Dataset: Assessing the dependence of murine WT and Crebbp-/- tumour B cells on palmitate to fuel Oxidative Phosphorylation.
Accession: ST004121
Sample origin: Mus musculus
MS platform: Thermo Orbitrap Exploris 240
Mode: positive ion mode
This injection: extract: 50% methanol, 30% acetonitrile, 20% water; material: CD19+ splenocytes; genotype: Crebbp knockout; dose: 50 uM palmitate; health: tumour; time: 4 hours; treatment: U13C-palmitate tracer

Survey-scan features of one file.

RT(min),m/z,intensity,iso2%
7.18,146.118,2.4e6,-
7.20,120.066,1.1e7,1
7.20,445.165,2.1e6,-
7.21,234.077,7.3e6,5
7.23,100.076,4.7e6,-
7.26,104.071,7.9e6,-
7.29,100.076,4.6e6,-
7.31,132.066,5.1e6,-
7.32,132.066,8.3e6,-
7.32,126.022,2.9e6,-
7.34,194.118,1.9e6,-
7.35,214.091,3.5e6,-
7.37,126.022,1.3e7,-
7.42,626.081,1.4e6,19
7.43,132.066,5.5e7,1
7.43,126.022,2.0e7,5
7.43,343.153,6.9e6,4
7.43,90.055,4.8e6,-
7.43,251.037,3.1e6,9
7.43,501.066,1.4e6,20
7.45,132.076,8.6e6,-
7.45,100.076,4.9e6,-
7.45,86.060,1.9e6,-
7.46,126.022,1.9e7,1
7.48,132.076,2.8e7,-
7.49,258.110,1.0e7,1
7.49,214.091,4.8e6,-
7.49,194.118,2.2e6,-
7.49,194.085,1.9e6,-
7.52,90.055,1.4e7,5
7.54,132.076,8.7e7,-
7.54,90.055,1.4e7,5
7.55,133.080,3.8e6,-
7.57,132.077,8.0e7,-
7.60,100.076,4.7e6,-
7.65,104.071,5.7e6,-
7.65,100.076,4.7e6,-
7.65,234.077,4.3e6,1
7.65,147.076,2.9e6,-
7.65,184.073,1.8e6,-
7.65,112.087,1.3e6,-
7.66,156.077,4.5e6,-
7.69,130.050,4.2e6,-
7.72,130.050,1.6e7,-
7.72,84.045,1.9e6,-
7.77,98.071,1.8e6,-
7.77,103.087,1.6e6,-
7.79,169.058,4.5e6,1
7.79,84.045,4.3e6,-
7.80,101.071,1.7e6,-
7.82,100.076,4.9e6,-
7.83,147.076,1.8e8,1
7.83,130.050,4.4e7,1
7.83,358.164,6.9e6,5
7.85,184.073,4.1e6,-
7.85,214.091,2.8e6,-
7.89,133.061,9.8e6,-
7.89,148.080,6.7e6,-
7.91,130.050,3.2e7,-
7.92,348.070,1.3e7,2
7.92,104.071,4.4e6,-
7.94,559.158,4.9e6,4
7.94,150.067,1.3e6,-
7.95,104.071,8.6e6,-
7.95,156.077,2.2e6,-
8.00,214.091,2.8e6,-
8.02,664.117,2.2e6,8
8.02,150.067,2.2e6,-
8.02,98.071,1.4e6,-
8.03,104.071,2.5e7,10
8.03,87.044,3.5e6,11
8.03,90.055,2.0e6,-
8.05,100.076,4.9e6,-
8.05,151.071,1.4e6,-
8.06,308.091,1.6e7,5
8.06,86.060,2.9e6,9
8.06,315.159,2.5e6,12
8.06,330.073,2.3e6,6
8.06,105.074,2.0e6,-
8.06,107.081,1.4e6,-
8.08,519.179,1.8e6,9
8.14,150.067,1.4e7,-
8.19,212.095,1.1e8,5
8.19,213.098,8.5e6,4
8.19,106.050,2.5e6,-
8.19,156.077,1.7e6,-
8.20,148.060,4.1e7,-
8.20,150.067,1.9e7,28
8.20,149.064,8.5e6,-
8.20,151.071,7.8e6,25
8.20,194.085,1.9e6,-
8.20,84.045,1.7e6,-
8.20,132.057,1.6e6,-
8.20,102.055,1.4e6,-
8.20,359.148,1.2e6,-
8.25,152.074,5.1e6,-
8.28,147.077,2.1e6,-
8.28,423.183,1.7e6,10
8.28,194.085,1.5e6,-
8.31,184.067,1.9e6,-
8.31,194.118,1.6e6,-
8.31,112.087,1.3e6,-
8.34,184.078,2.9e6,-
8.34,396.165,2.4e6,-
8.34,578.228,2.2e6,-
8.34,202.078,2.2e6,-
8.34,389.122,1.7e6,-
8.35,367.140,6.2e7,2
8.35,427.106,5.2e6,4
8.35,185.071,1.7e6,-
8.37,184.073,5.2e8,1
8.38,395.161,1.9e7,-
8.38,100.076,5.1e6,-
8.38,136.052,1.6e6,-
8.40,184.080,1.8e6,-
8.42,206.055,3.6e6,-
8.43,262.051,1.2e7,3
8.45,134.045,7.5e6,-
8.46,104.071,3.3e6,-
8.46,136.052,2.8e6,-
8.46,135.048,1.9e6,-
8.46,148.061,1.5e6,-
8.46,137.055,1.5e6,-
8.49,137.055,1.3e6,-
8.54,559.158,1.3e6,4
8.55,171.113,3.3e6,-
8.62,100.076,4.8e6,-
8.62,171.113,3.4e6,-
8.63,234.077,4.1e6,-
8.66,104.071,5.1e6,-
8.74,399.145,7.5e6,4
8.77,104.071,5.2e6,-
8.82,194.118,1.4e6,-
8.87,100.076,4.7e6,-
8.91,171.113,3.8e6,-
8.93,184.073,1.2e7,-
8.93,104.071,5.3e6,-
8.93,214.091,2.6e6,-
8.93,194.118,1.6e6,-
8.95,428.037,8.5e6,3
8.95,450.019,1.4e6,-
8.98,234.108,6.5e6,2
8.98,104.071,4.9e6,-
9.01,445.196,1.6e6,5
9.04,184.073,1.4e7,-
9.05,142.026,9.4e6,1
9.05,283.046,6.0e6,2
9.05,100.076,5.1e6,-
9.05,353.114,3.6e6,5
9.05,424.065,3.0e6,3
9.05,194.085,1.5e6,-
9.05,212.099,1.5e6,-
9.05,565.084,1.4e6,-
9.07,214.091,3.6e6,-
9.08,142.026,8.4e6,1
9.10,639.125,1.3e6,-
9.15,100.076,4.6e6,-
9.19,194.118,1.2e6,-
9.22,416.861,2.3e6,3
9.27,184.073,2.7e6,-
9.27,194.118,1.4e6,-
9.44,171.113,2.6e6,-
9.45,100.076,4.9e6,-
9.52,104.071,2.2e6,-
9.52,214.091,1.6e6,-
9.53,194.118,1.3e6,-
9.58,184.073,1.8e6,-
9.58,584.089,1.3e6,17
9.59,214.091,1.8e6,-
9.72,100.076,5.1e6,-
9.72,184.073,1.9e6,-
9.72,194.118,1.5e6,-
9.72,364.065,1.3e6,-
9.75,104.071,3.0e6,-
9.75,171.113,2.9e6,-
9.81,508.003,5.4e6,3
9.81,214.091,2.8e6,-
9.81,194.085,1.2e6,-
9.84,104.107,2.2e6,-
9.86,104.071,2.8e6,-
9.92,194.118,1.2e6,-
9.93,100.076,5.0e6,-
9.95,104.071,3.0e6,-
10.01,104.071,3.3e6,-
10.01,214.091,2.3e6,-
10.01,194.118,1.4e6,-
10.12,104.071,3.0e6,-
10.18,104.071,3.2e6,-
10.20,100.076,5.1e6,-
10.26,100.076,5.3e6,-
10.28,104.071,3.9e6,-
10.28,171.113,3.0e6,-
10.28,214.091,2.1e6,-
10.28,194.118,1.5e6,-
10.28,112.087,1.3e6,-
10.39,104.071,3.0e6,-
10.46,709.935,1.9e6,-
10.51,104.071,3.5e6,-
10.51,710.078,1.7e6,-
10.51,709.792,1.4e6,-
10.61,710.221,1.4e6,-
10.71,104.071,3.4e6,-
10.89,100.076,5.2e6,-
10.97,104.071,3.5e6,-
10.98,189.160,1.5e6,-
11.06,104.071,3.6e6,-
11.30,104.071,3.5e6,-
11.39,171.113,2.7e6,-
11.41,104.071,3.4e6,-
11.42,234.077,2.2e6,-
11.54,100.076,5.4e6,-
11.60,104.071,3.4e6,-
11.65,104.071,3.4e6,-
11.74,104.071,3.1e6,-
11.78,104.071,3.3e6,-
11.95,104.071,3.2e6,-
11.99,171.113,2.6e6,-
12.11,100.076,5.2e6,-
12.26,100.076,5.3e6,-
12.28,234.077,2.7e6,-
12.34,171.113,2.8e6,-
12.34,214.091,1.7e6,-
12.44,175.119,1.9e7,-
12.47,194.118,1.4e6,-
12.56,175.119,6.1e7,-
12.56,100.076,5.6e6,-
12.56,386.207,4.0e6,4
12.56,214.091,1.8e6,-
12.63,194.118,1.3e6,-
12.64,176.122,3.9e6,-
12.72,104.071,2.6e6,-
12.74,100.076,5.3e6,-
12.76,100.076,5.4e6,-
12.80,100.076,5.4e6,-
12.90,214.091,1.7e6,-
12.95,104.071,2.7e6,-
12.95,194.118,1.3e6,-
13.00,234.077,2.7e6,-
13.05,100.076,5.3e6,-
13.10,234.077,2.8e6,-
13.13,104.071,2.7e6,-
13.21,194.118,1.2e6,-
13.23,214.091,1.6e6,-
13.26,234.077,2.7e6,-
13.28,104.071,2.6e6,-
13.31,234.077,2.8e6,-
13.33,194.118,1.4e6,-
13.34,104.071,2.8e6,-
13.34,171.113,2.7e6,-
13.34,214.091,1.8e6,-
13.41,194.118,1.2e6,-
13.42,214.091,1.6e6,-
13.44,202.078,1.3e6,-
13.46,100.076,5.2e6,-
13.49,100.076,5.7e6,-
13.52,171.113,2.3e6,-
13.55,234.077,2.8e6,-
13.57,202.078,1.3e6,-
13.59,214.091,1.6e6,-
13.59,194.118,1.2e6,-
13.62,104.071,2.4e6,-
13.72,202.078,1.4e6,-
13.73,214.091,1.7e6,-
13.75,100.076,5.4e6,-
13.76,234.077,2.9e6,-
13.83,104.071,2.5e6,-
13.86,234.077,2.9e6,-
13.86,214.091,1.6e6,-
13.93,234.077,2.9e6,-
13.98,104.071,2.1e6,-
14.01,214.091,1.7e6,-
14.06,202.078,1.3e6,-
14.07,104.071,2.3e6,-
14.14,214.091,1.6e6,-
14.24,100.076,5.4e6,-
14.27,104.071,2.1e6,-
14.46,104.071,2.1e6,-
14.46,214.091,1.6e6,-
14.54,100.076,5.2e6,-
14.58,171.113,2.5e6,-
14.58,214.091,1.9e6,-
14.58,194.118,1.4e6,-
14.62,214.091,1.4e6,-
14.66,234.077,3.6e6,5
14.71,171.113,2.1e6,-
14.76,100.076,5.5e6,-
14.82,171.113,1.9e6,-
14.90,100.076,5.5e6,-
14.92,128.954,3.1e6,-
14.95,100.076,5.6e6,-
15.04,100.076,5.3e6,-
15.05,128.954,5.9e7,-
15.11,128.954,1.0e8,-
15.13,358.893,3.0e6,3
15.13,202.078,2.0e6,-
15.14,424.865,1.1e7,3
15.14,552.811,3.6e6,-
15.14,592.829,3.6e6,-
15.16,128.954,1.0e8,1
15.16,234.918,9.2e7,1
15.16,274.910,6.4e7,2
15.16,340.882,3.0e7,2
15.16,318.900,2.2e7,2
15.16,380.875,1.5e7,3
15.16,402.883,1.4e7,3
15.16,446.847,1.1e7,-
15.16,526.884,9.6e6,5
15.16,486.865,9.1e6,3
15.16,296.918,7.9e6,2
15.16,570.847,7.2e6,4
15.16,632.848,7.0e6,5
15.16,464.883,6.5e6,4
15.16,716.830,5.7e6,6
15.16,508.847,4.8e6,-
15.16,486.839,4.4e6,-
15.16,610.866,3.4e6,6
15.16,676.812,3.3e6,5
15.16,778.831,2.6e6,7
15.16,698.794,2.1e6,5
15.16,636.793,1.5e6,-
15.16,842.804,1.4e6,-
15.16,358.919,1.2e6,-
15.17,168.946,4.7e7,1
15.17,548.866,7.0e6,4
15.17,252.928,6.3e6,-
15.17,380.901,5.9e6,3
15.17,654.830,5.4e6,4
15.17,800.813,4.5e6,6
15.17,694.848,3.4e6,6
15.17,530.829,2.9e6,5
15.17,738.812,2.9e6,-
15.17,884.795,2.5e6,7
15.17,614.811,2.3e6,9
15.17,202.078,2.1e6,-
15.17,822.795,2.1e6,6
15.19,208.939,5.0e6,-
15.19,758.821,1.5e6,-
15.19,769.812,1.5e6,-
15.21,100.076,5.2e6,-
15.25,234.077,3.1e6,-
15.27,100.076,5.6e6,-
15.36,100.076,5.3e6,-
15.39,144.927,2.3e6,-
15.42,250.892,1.6e6,7
15.44,144.927,3.1e6,7
15.44,202.078,1.4e6,-
15.44,184.920,1.3e6,-
15.47,100.076,5.6e6,-
15.47,94.930,2.2e6,-
15.47,266.866,1.2e6,15
15.50,176.875,2.6e6,-
15.50,78.956,2.2e6,-
15.53,160.901,5.9e6,16
15.53,94.930,4.4e6,-
15.53,282.840,1.2e6,23
15.56,176.875,5.1e6,22
15.56,94.930,4.7e6,-
15.61,100.076,5.6e6,-
15.61,250.051,4.2e6,2
15.64,160.902,3.1e6,-
15.64,144.927,1.8e6,-
15.64,171.113,1.6e6,-
15.64,78.956,1.4e6,-
15.68,202.078,1.3e6,-
15.75,100.076,5.7e6,-
15.78,171.113,1.9e6,-
15.88,100.076,5.7e6,-
15.90,234.077,1.8e6,-
15.93,214.091,1.3e6,-
16.05,234.077,2.5e6,-
16.05,104.071,1.3e6,-
16.08,100.076,5.6e6,-
16.13,214.091,1.5e6,-
16.16,100.076,5.6e6,-
16.16,234.077,3.0e6,-
16.20,100.076,5.6e6,-
16.23,100.076,5.7e6,-
16.28,234.077,3.5e6,-
16.28,214.091,1.6e6,-
16.28,104.071,1.5e6,-
16.28,202.078,1.3e6,-
16.36,100.076,5.7e6,-
16.58,214.091,1.7e6,-
16.59,234.077,3.9e6,-
16.63,100.076,5.9e6,-
16.66,234.077,3.9e6,-
16.72,100.076,5.6e6,-
16.72,234.077,3.9e6,-
16.72,171.113,2.1e6,-
16.77,104.071,1.7e6,-
16.92,100.076,5.9e6,-
16.97,104.071,1.6e6,-
17.04,214.091,2.1e6,-
17.05,234.077,4.1e6,-
17.12,406.189,1.4e6,-
17.15,100.076,5.9e6,-
17.17,234.077,4.0e6,-
17.20,100.076,6.1e6,-
17.22,202.078,1.4e6,-
17.27,234.077,4.1e6,-
